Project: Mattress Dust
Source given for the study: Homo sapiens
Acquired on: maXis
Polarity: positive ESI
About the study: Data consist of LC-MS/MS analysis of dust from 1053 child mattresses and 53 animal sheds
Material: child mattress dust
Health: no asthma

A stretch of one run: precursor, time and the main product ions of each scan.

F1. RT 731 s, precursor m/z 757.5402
{"masses": [184.072, 227.199, 228.204, 757.542],
 "heights": [3, 4, 3, 100]}

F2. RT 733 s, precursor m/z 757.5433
{"masses": [184.074, 227.200, 228.200, 255.236, 753.613, 757.544],
 "heights": [2, 6, 2, 1, 1, 100]}

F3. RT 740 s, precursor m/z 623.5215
{"masses": [227.200, 269.246, 283.262, 284.262, 297.278, 298.282, 311.296, 312.298, 565.519, 623.521],
 "heights": [3, 17, 23, 5, 23, 5, 12, 2, 3, 100]}

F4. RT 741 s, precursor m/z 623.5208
{"masses": [236.238, 255.234, 264.272, 269.247, 283.262, 284.267, 297.276, 298.280, 311.293, 312.294, 565.522, 566.521, 620.409, 623.521],
 "heights": [5, 3, 3, 12, 26, 7, 16, 4, 16, 3, 5, 3, 3, 100]}

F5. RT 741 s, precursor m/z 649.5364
{"masses": [297.280, 309.278, 310.279, 311.295, 647.445, 649.537],
 "heights": [14, 15, 7, 9, 7, 100]}

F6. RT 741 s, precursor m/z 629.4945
{"masses": [283.263, 284.265, 298.277, 626.466, 626.569, 627.479, 629.494],
 "heights": [14, 6, 6, 13, 5, 10, 100]}

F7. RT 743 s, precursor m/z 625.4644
{"masses": [269.246, 283.262, 284.264, 297.278, 298.280, 311.293, 312.296, 565.518, 566.523, 623.519, 625.465],
 "heights": [8, 14, 6, 11, 3, 7, 3, 8, 4, 58, 100]}

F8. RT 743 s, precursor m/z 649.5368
{"masses": [295.262, 297.278, 309.274, 311.291, 647.451, 649.538],
 "heights": [5, 11, 8, 5, 8, 100]}

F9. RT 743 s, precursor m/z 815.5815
{"masses": [227.199, 813.644, 815.584],
 "heights": [8, 10, 100]}

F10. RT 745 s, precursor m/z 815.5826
{"masses": [813.632, 815.582],
 "heights": [7, 100]}

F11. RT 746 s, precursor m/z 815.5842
{"masses": [227.198, 228.201, 813.640, 815.582],
 "heights": [4, 4, 3, 100]}

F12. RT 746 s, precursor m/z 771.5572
{"masses": [227.198, 228.203, 769.611, 771.558],
 "heights": [4, 5, 15, 100]}

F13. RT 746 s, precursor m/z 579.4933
{"masses": [227.201, 420.231, 579.495],
 "heights": [25, 18, 100]}

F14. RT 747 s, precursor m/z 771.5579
{"masses": [227.200, 228.202, 769.612, 771.558],
 "heights": [3, 3, 11, 100]}

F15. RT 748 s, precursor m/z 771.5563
{"masses": [227.201, 228.204, 571.383, 572.380, 769.612, 771.557],
 "heights": [4, 6, 2, 2, 11, 100]}

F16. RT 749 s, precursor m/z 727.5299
{"masses": [227.201, 725.519, 725.589, 727.531],
 "heights": [5, 6, 22, 100]}

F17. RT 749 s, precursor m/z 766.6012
{"masses": [171.137, 199.169, 227.200, 228.202, 241.216, 242.219, 255.230, 283.261, 284.265, 766.603],
 "heights": [6, 5, 100, 14, 23, 5, 5, 18, 5, 9]}

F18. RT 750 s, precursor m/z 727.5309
{"masses": [311.293, 725.584, 727.530],
 "heights": [4, 13, 100]}

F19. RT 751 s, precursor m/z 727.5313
{"masses": [227.195, 228.202, 527.354, 725.588, 727.532],
 "heights": [2, 3, 3, 11, 100]}

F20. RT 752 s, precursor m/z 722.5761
{"masses": [183.173, 199.169, 227.200, 228.202, 241.216, 255.233, 271.224, 283.265, 284.267],
 "heights": [6, 6, 100, 22, 29, 9, 5, 10, 9]}

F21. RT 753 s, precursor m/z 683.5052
{"masses": [311.293, 681.565, 683.506],
 "heights": [5, 27, 100]}

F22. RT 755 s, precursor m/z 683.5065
{"masses": [227.199, 311.289, 312.301, 681.564, 683.505],
 "heights": [5, 5, 3, 24, 100]}

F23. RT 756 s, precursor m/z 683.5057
{"masses": [227.198, 309.276, 483.330, 484.332, 681.561, 683.506],
 "heights": [3, 2, 6, 3, 14, 100]}

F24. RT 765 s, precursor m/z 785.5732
{"masses": [255.231, 256.234, 785.574],
 "heights": [4, 4, 100]}

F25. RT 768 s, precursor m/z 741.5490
{"masses": [739.502, 741.546],
 "heights": [3, 100]}

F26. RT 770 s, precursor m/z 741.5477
{"masses": [541.376, 741.546],
 "heights": [4, 100]}

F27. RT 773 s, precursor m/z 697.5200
{"masses": [309.276, 310.281, 311.293, 312.297, 694.626, 695.640, 697.520],
 "heights": [32, 7, 20, 10, 11, 5, 100]}

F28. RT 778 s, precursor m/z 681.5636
{"masses": [283.264, 284.258, 311.289, 679.541, 681.564],
 "heights": [4, 3, 4, 6, 100]}

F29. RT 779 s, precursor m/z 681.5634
{"masses": [283.262, 284.262, 297.279, 311.293, 679.519, 681.564],
 "heights": [2, 1, 1, 2, 2, 100]}

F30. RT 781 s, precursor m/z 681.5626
{"masses": [283.263, 311.291, 679.505, 681.563],
 "heights": [3, 4, 2, 100]}

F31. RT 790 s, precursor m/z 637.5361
{"masses": [283.261, 284.266, 311.294, 312.297, 579.531, 637.537],
 "heights": [35, 11, 50, 8, 4, 100]}

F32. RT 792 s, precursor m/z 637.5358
{"masses": [283.261, 284.265, 309.276, 311.293, 312.297, 579.533, 637.536],
 "heights": [52, 12, 3, 49, 9, 4, 100]}

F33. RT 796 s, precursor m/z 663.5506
{"masses": [309.278, 310.282, 311.292, 312.298, 663.552],
 "heights": [64, 12, 58, 13, 100]}

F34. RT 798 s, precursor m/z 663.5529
{"masses": [255.229, 309.278, 310.282, 311.294, 312.297, 663.554],
 "heights": [3, 52, 9, 56, 7, 100]}

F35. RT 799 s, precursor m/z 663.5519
{"masses": [283.264, 309.278, 310.280, 311.293, 312.298, 354.337, 661.456, 663.552],
 "heights": [3, 43, 8, 47, 12, 3, 3, 100]}
